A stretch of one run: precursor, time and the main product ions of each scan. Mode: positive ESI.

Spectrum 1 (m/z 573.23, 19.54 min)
m/z 199.1904(4); 201.0465(4); 213.1436(2); 227.1126(2); 237.0434(12); 255.1377(7); 272.8865(10); 275.1380(4); 279.3367(4); 291.0845(3); 316.9653(28); 318.8899(100); 319.8903(12); 347.3022(6); 481.4865(2); 500.9794(2); 507.3237(3); 508.8262(3); 527.0346(3); 529.4004(2); 537.3004(3); 555.2230(8).

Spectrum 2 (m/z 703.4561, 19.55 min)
m/z 221.2019(30); 222.1240(6); 281.3040(61); 334.3650(12); 432.2589(15); 455.0156(32); 479.4599(8); 484.2686(28); 506.2445(11); 520.3217(23); 531.8388(11); 568.5000(3); 580.6401(22); 640.5213(33); 654.7012(5); 657.7838(12); 663.7449(11); 672.4818(100); 695.6437(15).

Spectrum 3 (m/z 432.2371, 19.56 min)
m/z 213.0471(2); 246.2663(3); 279.2377(1); 337.2650(2); 339.2364(2); 365.0755(2); 369.3405(2); 370.3422(3); 371.3019(2); 372.3771(2); 374.2830(1); 387.1862(27); 388.0893(2); 390.3063(2); 392.0128(3); 397.0798(3); 398.4698(6); 403.2074(2); 410.1716(2); 413.9512(5); 415.0942(36); 416.0644(100).

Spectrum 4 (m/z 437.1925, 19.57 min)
m/z 229.0712(3); 230.2928(5); 235.1552(3); 243.1852(5); 267.8977(8); 281.2428(22); 303.0775(100); 304.3311(9); 341.1605(4); 350.3199(4); 355.1443(9); 377.0512(12); 379.1375(10); 391.0201(86); 392.0398(36); 401.0518(19); 402.1417(3); 405.0606(5); 409.1281(48); 418.4941(4); 419.2002(6); 419.9763(18).

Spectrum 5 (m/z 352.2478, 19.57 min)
m/z 129.0181(2); 159.0352(2); 169.2136(3); 198.8871(3); 202.9611(2); 204.9868(3); 229.2530(6); 241.2164(2); 243.0529(2); 259.1142(1); 271.2183(1); 281.1470(8); 298.3014(1); 299.2168(31); 307.1371(1); 311.0791(2); 317.0413(100); 318.0975(1); 324.3313(2); 334.3076(10); 335.2163(32); 343.8893(1).

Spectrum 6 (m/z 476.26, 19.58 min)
m/z 309.0552(18); 316.9474(8); 331.1505(10); 335.2865(27); 340.9734(18); 355.9557(14); 363.0366(21); 383.3876(24); 389.2569(25); 408.6588(12); 413.1641(16); 415.4382(20); 416.2316(30); 417.0770(34); 432.2415(13); 433.4727(18); 439.9849(17); 444.4092(13); 451.8912(18); 457.4078(21); 458.1230(100); 459.0408(26).

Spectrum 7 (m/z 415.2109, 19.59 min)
m/z 118.9415(100); 119.9782(72); 133.0707(15); 157.1132(9); 245.0943(5); 246.9718(5); 259.0457(6); 260.0556(6); 277.1451(6); 277.7838(15); 279.2265(9); 280.1447(14); 295.1587(24); 295.9624(37); 317.1554(5); 374.8836(8); 392.7499(6); 395.7361(9); 396.9999(10); 397.7521(11); 398.4406(8); 399.2114(8).

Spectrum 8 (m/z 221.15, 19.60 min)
m/z 90.9487(7); 94.9202(12); 104.8914(6); 108.9856(6); 110.9955(8); 119.1259(9); 121.0869(8); 128.9625(10); 133.0264(15); 136.9894(29); 139.0339(13); 145.0241(6); 147.0987(12); 155.1317(7); 158.9849(12); 161.0998(34); 165.0413(20); 175.1968(36); 179.2219(13); 185.0734(46); 193.0850(18); 203.1150(100).

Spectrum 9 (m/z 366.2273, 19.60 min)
m/z 159.1396(22); 171.1999(13); 177.0635(14); 185.0837(31); 187.1651(16); 203.0822(12); 207.1008(13); 211.1056(14); 213.0135(19); 229.0123(22); 233.1548(16); 235.1127(14); 239.2099(15); 249.2166(38); 261.1896(16); 267.1139(38); 277.2199(26); 285.3449(15); 295.2132(60); 313.1408(100); 331.1423(55); 348.1643(15).

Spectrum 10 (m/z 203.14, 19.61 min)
m/z 90.9019(6); 92.9678(8); 104.9475(7); 107.0673(9); 118.9955(11); 121.1352(10); 122.9440(7); 124.9506(6); 129.0149(15); 131.0053(11); 132.9761(23); 135.0809(9); 142.9815(29); 144.9765(12); 146.9469(28); 157.0485(20); 159.0711(26); 160.9585(36); 170.9816(11); 173.1563(9); 175.0552(41); 185.0300(100).

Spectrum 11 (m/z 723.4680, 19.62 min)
m/z 428.0349(38); 438.9561(13); 486.3998(27); 587.2500(3); 651.0245(100); 665.2823(11); 665.8799(5); 676.7878(11); 687.1594(24); 705.1130(74).

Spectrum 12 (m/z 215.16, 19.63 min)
m/z 83.0424(2); 94.9731(3); 109.0882(1); 120.8756(4); 133.1154(1); 141.0730(3); 145.0622(2); 155.1374(5); 157.0958(1); 159.0964(4); 169.2024(2); 171.1821(7); 173.0783(6); 173.9553(16); 183.0335(2); 187.1199(5); 194.2030(23); 197.1119(100); 197.8544(5); 202.8717(10).

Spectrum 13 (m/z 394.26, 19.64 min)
m/z 149.9938(28); 159.0287(17); 193.1236(14); 211.1141(14); 223.0438(61); 237.0768(26); 254.9580(11); 273.1474(17); 281.0351(10); 292.1674(14); 309.3830(33); 312.8685(10); 322.3224(14); 331.2637(100); 334.1581(15); 344.2625(19); 348.0771(30); 348.9375(16); 351.3902(19); 361.0355(16); 365.7452(46); 376.3071(95).

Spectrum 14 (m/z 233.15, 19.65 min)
m/z 69.0003(2); 101.0526(2); 107.1136(4); 119.1018(5); 131.0257(7); 141.0707(3); 145.1321(8); 147.1056(5); 149.1686(8); 150.8707(12); 159.0963(5); 171.1809(10); 173.0036(7); 174.9952(7); 187.1674(12); 190.9604(100); 191.8012(7); 197.1898(5); 205.0783(6); 208.9052(6); 215.0639(30); 217.0309(8).

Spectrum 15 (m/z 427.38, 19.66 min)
m/z 128.8738(34); 251.2458(6); 267.1544(2); 268.9086(100); 273.2031(3); 286.9788(57); 300.9557(2); 301.7215(2); 307.0133(5); 315.1131(5); 317.3155(4); 322.0391(6); 342.9868(3); 356.8788(2); 367.3097(4); 380.9520(10); 382.1681(3); 383.0924(6); 384.4471(2); 391.1114(3); 410.2882(10); 418.8653(4).

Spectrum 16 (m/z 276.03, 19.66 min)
m/z 95.0030(8); 108.9647(16); 136.9152(11); 143.0091(9); 169.1002(8); 176.0706(9); 191.1370(36); 193.0287(24); 199.1539(22); 203.8672(10); 211.1972(10); 215.2206(38); 224.9983(7); 230.1113(6); 232.7445(7); 234.8551(100); 238.8624(9); 247.1765(15); 248.2263(14); 257.1523(13); 258.0631(42); 260.9804(8).

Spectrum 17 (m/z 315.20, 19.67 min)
m/z 119.1024(8); 135.0118(3); 143.0429(4); 148.9949(7); 155.0895(6); 185.1614(8); 187.0996(3); 197.2420(3); 199.0952(9); 201.1944(30); 203.1565(4); 213.2183(3); 221.0107(4); 241.1613(16); 255.1768(14); 259.1496(6); 265.1112(3); 269.0486(11); 273.1160(3); 279.1086(22); 297.2016(100); 298.1730(2).

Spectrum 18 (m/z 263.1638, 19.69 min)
m/z 120.9957(13); 135.1151(6); 137.0831(4); 145.0522(5); 147.0408(8); 148.9622(7); 159.2038(9); 161.0162(11); 162.9691(4); 177.0509(5); 193.1901(6); 199.1885(7); 201.1078(4); 203.1687(5); 206.9537(9); 209.2682(4); 217.0796(16); 221.1056(25); 227.0730(24); 234.8557(11); 245.0824(100); 245.8822(5).

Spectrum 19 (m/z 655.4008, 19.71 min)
m/z 194.0150(9); 243.2650(13); 251.0336(9); 287.2024(11); 299.1573(23); 319.1009(9); 331.1886(16); 355.1634(17); 377.1416(10); 387.1477(21); 427.1870(9); 429.3791(10); 455.3788(9); 467.5070(9); 481.7781(24); 511.2971(10); 521.3969(49); 563.2776(100); 593.1149(21); 609.4218(19); 616.7377(10); 637.3320(32).

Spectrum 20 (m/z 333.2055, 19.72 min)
m/z 125.1325(9); 144.9706(12); 168.1148(9); 179.1618(7); 185.1908(11); 185.9791(6); 193.1216(6); 193.9185(12); 204.2600(6); 214.0817(7); 216.0224(10); 252.8504(12); 257.3133(8); 261.1992(6); 262.2430(6); 274.2365(12); 282.2445(9); 292.7386(8); 298.1046(25); 302.2999(9); 316.1843(100); 321.6736(7).

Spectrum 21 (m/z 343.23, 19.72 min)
m/z 140.8168(2); 171.0872(3); 187.0480(5); 213.0290(6); 221.1880(4); 227.2257(2); 229.1167(4); 231.1422(3); 233.1398(3); 237.0974(3); 240.2658(4); 265.2899(2); 267.2028(2); 279.2846(2); 285.2599(2); 298.2767(3); 301.0930(2); 302.2231(3); 307.1969(18); 315.2572(2); 325.1708(100); 326.3755(6).

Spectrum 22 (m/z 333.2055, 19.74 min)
m/z 111.0960(3); 146.9377(4); 167.0642(11); 181.1502(7); 185.0936(7); 192.9970(12); 199.1626(4); 201.0126(5); 215.2249(4); 219.1068(3); 235.1822(4); 250.2915(4); 251.0427(4); 261.1184(8); 273.1651(5); 279.2868(12); 286.9249(6); 291.0646(4); 291.9482(5); 297.2216(34); 301.1284(4); 315.1508(100).

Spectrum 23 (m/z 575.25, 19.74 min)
m/z 195.1246(2); 237.1233(2); 239.2575(21); 257.2755(20); 279.0862(3); 317.1357(6); 318.9064(19); 320.8704(20); 331.3165(25); 332.0918(3); 343.2312(6); 349.2744(31); 373.3025(3); 395.1633(19); 415.2779(2); 441.4955(4); 466.7051(2); 497.0550(3); 529.0052(8); 538.8004(5); 539.7769(5); 557.2244(100).

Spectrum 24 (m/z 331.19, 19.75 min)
m/z 117.0853(3); 145.1588(3); 147.0535(7); 159.0159(9); 176.9910(4); 185.1955(4); 187.1926(4); 201.1100(18); 217.1021(9); 227.1104(3); 229.1448(7); 243.2881(3); 253.0329(4); 257.0269(3); 267.1142(5); 271.0323(7); 275.1905(3); 285.1820(10); 295.2512(14); 303.2836(3); 307.8282(5); 313.0776(100).

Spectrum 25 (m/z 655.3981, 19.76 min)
m/z 184.1188(14); 223.0837(34); 264.0348(100); 285.1249(14); 302.3194(22); 309.0786(15); 320.2534(16); 359.3629(15); 369.3772(41); 413.3076(20); 445.4790(26); 447.2079(17); 508.9008(20); 512.2693(23); 521.3037(27); 522.5869(21); 563.4691(56); 564.4348(58); 610.2321(19); 614.4393(36); 620.4875(26); 637.6611(22).

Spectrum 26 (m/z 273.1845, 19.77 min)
m/z 104.9156(11); 109.0791(5); 132.9981(88); 149.1339(2); 157.1102(3); 167.0463(52); 173.1545(6); 175.1218(4); 197.1505(3); 199.0293(3); 201.0355(3); 211.1297(6); 213.1658(10); 214.8483(2); 217.0761(4); 227.0588(7); 227.9279(80); 231.0798(6); 231.9770(3); 237.0930(6); 245.2284(3); 255.1658(100).

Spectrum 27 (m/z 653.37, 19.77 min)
m/z 245.2296(21); 304.1374(14); 329.2500(3); 353.2857(14); 382.2844(6); 398.7104(5); 453.4437(11); 493.0000(2); 511.0393(15); 536.3976(24); 607.2694(29); 608.8694(6); 632.9133(73); 635.1615(100).

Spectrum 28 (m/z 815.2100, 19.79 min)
m/z 423.3250(35); 709.0565(100); 727.4413(9); 754.6974(8); 768.8334(3); 772.9578(13); 778.8143(37); 796.7048(16).

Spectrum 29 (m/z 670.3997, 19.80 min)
m/z 219.0435(6); 269.0469(34); 303.3135(32); 311.3619(56); 329.2834(53); 360.7129(13); 395.2121(15); 435.1479(31); 445.1138(16); 473.2406(56); 488.8918(8); 490.7326(49); 521.7316(62); 529.7130(17); 535.6800(33); 577.4841(17); 590.9899(16); 602.1907(12); 611.4507(27); 635.1389(78); 652.4851(100); 652.9942(80).

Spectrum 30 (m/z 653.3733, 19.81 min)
m/z 253.0256(33); 327.9740(100); 341.2619(49); 411.0876(46); 417.3665(23); 474.2016(44); 525.9503(55); 538.0361(23); 539.2893(25); 577.9365(74); 595.8334(11); 615.8459(71); 618.6701(98); 637.2095(38).

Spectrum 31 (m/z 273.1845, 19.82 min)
m/z 106.0266(4); 121.0166(4); 132.8710(37); 133.9227(54); 167.0485(17); 168.1351(27); 184.0341(4); 196.0283(14); 206.1192(3); 210.9441(4); 214.1238(9); 216.7833(4); 225.2106(12); 228.9463(47); 231.0593(3); 232.0767(16); 233.2724(10); 237.9286(9); 239.1710(3); 246.2361(17); 256.1505(100); 257.0536(33).

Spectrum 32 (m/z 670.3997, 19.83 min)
m/z 202.2508(10); 207.0993(10); 269.1460(19); 315.1767(9); 329.3063(26); 330.1818(53); 363.3242(22); 473.3326(15); 474.2695(19); 491.7827(19); 547.2158(21); 548.2390(9); 552.6716(9); 557.7458(7); 579.4281(25); 625.5083(15); 634.2510(13); 635.0104(28); 636.2066(42); 651.5099(18); 652.8131(14); 653.6714(100).

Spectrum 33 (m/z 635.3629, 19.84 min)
m/z 219.2124(3); 277.1124(3); 291.2536(3); 311.1913(63); 321.2804(8); 339.2700(6); 345.1998(12); 353.1590(8); 356.8651(7); 373.0402(4); 381.2785(10); 395.2345(5); 401.2770(3); 407.3092(8); 419.3005(33); 437.1800(61); 455.1995(100); 473.2698(14); 575.3398(5); 589.2805(3); 617.0173(5); 617.5231(6).

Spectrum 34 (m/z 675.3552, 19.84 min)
m/z 347.0598(1); 365.1734(6); 421.1950(3); 513.3884(100); 514.3196(32); 515.3057(1).

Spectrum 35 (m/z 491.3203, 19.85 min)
m/z 232.0205(9); 273.2484(5); 291.0695(9); 331.0549(6); 342.9978(11); 346.9702(2); 356.1274(9); 371.3467(100); 390.4273(9); 444.8848(9); 445.4891(6); 449.9458(2); 452.9463(4); 455.3897(5); 459.4901(8); 472.9979(40).

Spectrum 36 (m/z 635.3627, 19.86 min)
m/z 279.0786(5); 310.8608(6); 311.3723(22); 312.3278(35); 338.0794(4); 339.9709(5); 345.2865(5); 364.2526(12); 382.3461(6); 395.3715(5); 402.3470(4); 403.0941(5); 419.1977(16); 420.2539(38); 437.1769(16); 438.2747(23); 455.2611(36); 456.3746(100); 474.2758(18); 487.5070(4); 564.3364(4); 618.4587(14).

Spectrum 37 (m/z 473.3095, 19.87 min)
m/z 201.0356(4); 219.0629(8); 237.1812(10); 254.8702(4); 310.8268(5); 311.3627(100); 317.3326(3); 327.2535(9); 339.3658(8); 345.2054(16); 346.3376(12); 347.2961(4); 353.1725(5); 363.3249(9); 383.1006(7); 395.2446(5); 419.2022(27); 427.0692(5); 437.2134(20); 454.4359(7); 455.2026(47); 463.7771(4).

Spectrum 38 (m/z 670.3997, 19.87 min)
m/z 253.9484(3); 265.2364(6); 316.1946(2); 329.1084(3); 346.3006(35); 405.3331(3); 445.8903(3); 454.3148(2); 463.4475(2); 473.1684(8); 474.9415(6); 493.1039(3); 510.3109(10); 510.8244(3); 513.1391(2); 591.4756(100); 592.3358(3); 626.4573(2); 630.2213(2); 637.4027(15); 653.8391(3); 654.5978(11).

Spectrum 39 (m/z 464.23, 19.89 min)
m/z 251.0726(28); 253.3114(46); 268.1454(25); 287.1457(24); 299.3522(31); 300.2805(19); 309.1981(17); 317.2809(23); 344.3677(19); 359.1197(52); 381.3170(22); 401.0504(28); 403.2757(14); 407.0290(14); 413.3923(25); 414.3407(20); 418.1585(29); 440.1851(44); 445.3252(33); 446.0313(100); 455.4684(79); 457.2545(27).

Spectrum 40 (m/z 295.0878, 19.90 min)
m/z 200.9695(100); 202.0520(4); 216.9934(20); 218.9680(3); 234.9675(4); 277.0634(3).

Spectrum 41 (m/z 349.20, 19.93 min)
m/z 163.0373(12); 173.0657(4); 175.1453(3); 200.8040(3); 205.0454(5); 213.2710(5); 223.0572(8); 229.0646(6); 239.1625(7); 257.1123(7); 271.1252(17); 277.0225(4); 281.1387(8); 289.1967(3); 295.1841(6); 299.2061(21); 303.2670(4); 306.8245(4); 313.2586(12); 317.1394(18); 321.2347(3); 331.0875(100).

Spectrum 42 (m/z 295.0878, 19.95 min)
m/z 200.9746(100); 202.0587(27); 216.9594(18); 218.0116(4); 218.9736(3); 220.1554(1); 235.0868(3).

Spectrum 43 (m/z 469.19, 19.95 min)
m/z 144.9478(6); 175.1235(8); 193.9140(10); 206.1936(6); 247.0772(7); 279.1320(5); 306.1746(10); 325.1140(6); 330.9551(5); 352.8943(11); 368.8147(16); 371.2000(100); 389.1685(69); 405.2862(8); 411.0981(37); 415.8167(24); 419.8921(19); 433.3561(24); 440.2457(11); 449.8175(10); 450.8445(10); 459.3023(14).

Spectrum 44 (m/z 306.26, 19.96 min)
m/z 145.0939(4); 185.0202(1); 200.0468(3); 207.0058(4); 208.2603(2); 216.8022(3); 233.0900(15); 241.9661(2); 247.0258(1); 249.0899(2); 250.1586(2); 265.0009(4); 277.1942(2); 285.3054(2); 288.2511(21); 289.0209(100).

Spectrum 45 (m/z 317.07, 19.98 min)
m/z 119.1139(6); 156.0346(4); 185.2077(9); 187.0797(12); 189.2197(6); 190.1117(6); 203.2184(6); 205.2373(8); 229.1658(7); 236.9927(6); 249.0339(4); 254.0741(4); 255.2289(4); 257.0707(11); 259.1883(9); 261.0368(4); 263.1208(12); 271.3133(21); 281.1271(25); 298.3125(7); 299.2115(100); 302.3228(5).

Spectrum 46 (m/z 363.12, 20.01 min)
m/z 147.0022(2); 165.1703(4); 225.2388(3); 226.9053(2); 241.0811(2); 265.2224(2); 271.2269(2); 280.0128(3); 294.1606(3); 295.1460(100); 313.1849(4); 317.1807(7); 318.8538(3); 322.0000(4); 322.9491(3); 326.9930(2); 330.9444(6); 333.1854(3); 336.1657(3); 344.2633(4); 345.1324(20); 348.9009(2).

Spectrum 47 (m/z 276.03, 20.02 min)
m/z 138.0751(4); 139.9595(8); 167.0430(3); 169.1420(16); 173.1725(9); 184.1260(4); 193.2153(8); 194.1262(27); 201.1197(13); 215.1691(6); 216.2574(25); 218.9946(12); 220.1152(5); 230.0913(8); 233.0346(4); 234.1029(25); 234.8454(100); 251.8222(6); 257.2373(42); 258.2559(28); 259.1200(11); 266.7602(5).

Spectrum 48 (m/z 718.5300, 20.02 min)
m/z 217.1911(35); 291.1996(17); 335.0868(40); 388.4421(7); 392.8333(1); 406.9801(10); 412.4912(7); 451.0218(7); 538.4447(8); 573.3334(1); 591.2949(15); 622.5745(10); 654.9933(7); 701.2747(100).

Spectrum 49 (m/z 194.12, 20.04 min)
m/z 134.9078(3); 150.9466(1); 152.8645(7); 165.9696(100); 179.0329(20).

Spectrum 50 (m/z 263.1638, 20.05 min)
m/z 108.8732(5); 110.9236(5); 117.1171(3); 119.0391(25); 129.0123(3); 131.0039(4); 135.0179(14); 147.1099(3); 156.9432(4); 161.1591(3); 166.9993(3); 197.0716(5); 199.1961(19); 201.1144(4); 203.1403(6); 205.8134(3); 209.2662(10); 216.9132(19); 219.2228(6); 227.1801(25); 235.0157(4); 245.1547(100).

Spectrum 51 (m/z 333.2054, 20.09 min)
m/z 119.1072(1); 120.9733(4); 135.0905(2); 143.0813(2); 148.9677(50); 184.9679(3); 195.1769(1); 197.2344(5); 211.2471(2); 213.2735(3); 215.2397(3); 231.2880(2); 233.2795(2); 237.1715(6); 251.2235(2); 252.3121(3); 255.0674(58); 273.1977(12); 279.0356(5); 297.1068(17); 315.0993(100); 315.8721(1).

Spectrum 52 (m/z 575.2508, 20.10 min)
m/z 169.0583(2); 211.1299(1); 215.2573(4); 239.1929(25); 240.9135(2); 257.2034(18); 299.1789(2); 315.2437(2); 318.9047(6); 320.9404(13); 325.2972(2); 331.0987(9); 343.1315(2); 349.2169(31); 355.0651(2); 395.1612(20); 409.0811(7); 477.2267(2); 483.2535(2); 529.0496(2); 556.3024(3); 557.2509(100).

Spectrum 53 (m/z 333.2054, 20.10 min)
m/z 149.0933(57); 150.0245(50); 198.1479(11); 203.0824(5); 215.1384(3); 232.2116(7); 251.9642(5); 255.1709(7); 256.0142(46); 271.2011(4); 273.3130(5); 274.0153(29); 275.1932(8); 277.7166(4); 287.9911(4); 292.2539(3); 293.1426(5); 298.0110(12); 302.3699(13); 307.0148(5); 316.0157(100); 316.9239(4).

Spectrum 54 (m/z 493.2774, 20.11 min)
m/z 159.1667(27); 182.8300(46); 189.2304(47); 201.2500(43); 209.0816(44); 239.2191(51); 257.0015(62); 275.2249(43); 317.0857(17); 319.0854(16); 331.1140(100); 348.3627(21); 367.0671(16); 386.9073(23); 401.4810(17); 424.8689(16); 431.2604(17); 447.1473(19); 455.2155(49); 456.8724(33); 457.4270(29); 475.0916(81).

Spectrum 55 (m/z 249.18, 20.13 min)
m/z 92.8900(7); 107.0926(6); 121.0003(15); 131.0928(6); 132.9837(8); 135.0091(27); 147.1773(22); 149.0418(18); 150.9381(11); 152.9079(6); 161.1004(8); 167.1068(8); 171.1806(9); 173.0300(6); 175.1117(7); 187.2191(9); 189.0104(36); 193.0367(15); 203.1129(21); 207.0983(18); 213.1052(61); 231.1730(100).

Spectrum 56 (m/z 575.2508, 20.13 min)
m/z 197.1834(5); 215.1629(7); 239.1606(26); 240.1299(9); 257.2502(23); 258.2189(15); 321.9945(5); 331.3189(5); 348.2114(7); 348.8282(5); 349.3310(34); 350.2767(20); 355.0977(10); 355.8970(6); 395.2269(13); 396.0864(10); 409.0872(13); 454.2696(4); 463.1003(6); 504.1794(6); 557.2010(53); 558.2676(100).

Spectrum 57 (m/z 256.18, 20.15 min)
m/z 87.8778(10); 136.0783(10); 157.0988(11); 170.0268(12); 171.0632(14); 172.0714(15); 185.0659(14); 186.2254(10); 194.0567(11); 194.9838(10); 196.1720(17); 197.0251(51); 198.1787(100); 199.1259(18); 200.1222(18); 209.2383(14); 211.0883(41); 212.0920(73); 213.0719(74); 214.1514(87); 237.0896(17); 238.1475(50).

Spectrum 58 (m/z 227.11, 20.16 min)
m/z 80.9749(1); 100.1128(4); 101.0527(2); 109.0231(1); 131.0564(1); 140.1146(2); 144.1177(1); 148.8165(5); 158.9362(5); 164.9014(1); 167.1306(2); 168.9764(1); 170.9538(1); 177.1923(1); 180.8555(12); 184.9441(4); 185.8524(2); 197.1290(2); 199.1522(2); 209.1409(100); 210.0243(2).

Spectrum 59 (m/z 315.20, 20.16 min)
m/z 116.9544(4); 128.8394(5); 134.9834(6); 148.8672(14); 173.0706(4); 177.0888(5); 184.9987(27); 194.9095(10); 203.1888(6); 213.0984(10); 241.0417(36); 247.0826(5); 249.1470(7); 251.0783(12); 254.8391(7); 257.2666(5); 261.3208(12); 269.2626(10); 272.1785(6); 279.2041(12); 285.0223(5); 297.0403(100).

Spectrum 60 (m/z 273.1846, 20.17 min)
m/z 133.9830(48); 149.9866(9); 167.1149(11); 167.9665(76); 170.9705(8); 173.8033(9); 196.1341(29); 200.0573(8); 214.1828(40); 215.0623(10); 216.1352(13); 220.2331(9); 228.0742(11); 229.0353(63); 231.0771(26); 232.1527(6); 233.1248(20); 238.1056(19); 251.1168(8); 256.0445(100); 257.0609(40); 259.3135(17).

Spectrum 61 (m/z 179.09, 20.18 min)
m/z 107.0166(3); 133.9936(14); 135.0940(2); 136.8997(1); 138.0745(2); 149.9518(1); 150.9224(100); 158.1013(2); 161.0800(3); 164.0293(11).

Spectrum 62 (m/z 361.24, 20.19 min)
m/z 161.1579(6); 191.1903(13); 211.2004(12); 213.2134(13); 219.2174(13); 224.9004(6); 229.2031(7); 238.7869(5); 245.1425(14); 254.0758(13); 276.8970(8); 289.2661(12); 297.2171(16); 301.2900(7); 307.3317(10); 315.1645(18); 319.9338(18); 325.3851(52); 329.1329(5); 330.0696(15); 337.0974(6); 343.3161(100).

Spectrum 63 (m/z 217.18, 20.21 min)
m/z 92.9759(8); 107.0881(5); 111.0255(7); 113.0636(7); 116.9755(11); 129.0774(13); 131.0324(14); 133.0087(7); 142.9883(7); 145.1372(8); 156.9500(41); 159.0324(6); 161.0372(23); 171.0692(60); 173.1132(31); 175.0430(36); 175.8062(18); 181.1072(9); 184.9533(20); 189.0732(22); 199.0929(100); 202.1476(5).

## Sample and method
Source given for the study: sea water
Mass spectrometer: TSQ Vantage (Thermo Scientific)
Sample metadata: setting: coastal bay, surface water; material: surface seawater; method: reverse phase LC, TSQ Vantage SRM, ESI
Dataset: MetaboLights MTBLS293 - GNPS Metabolites from surface seawater collected in Narragansett Bay
Tags: sea water
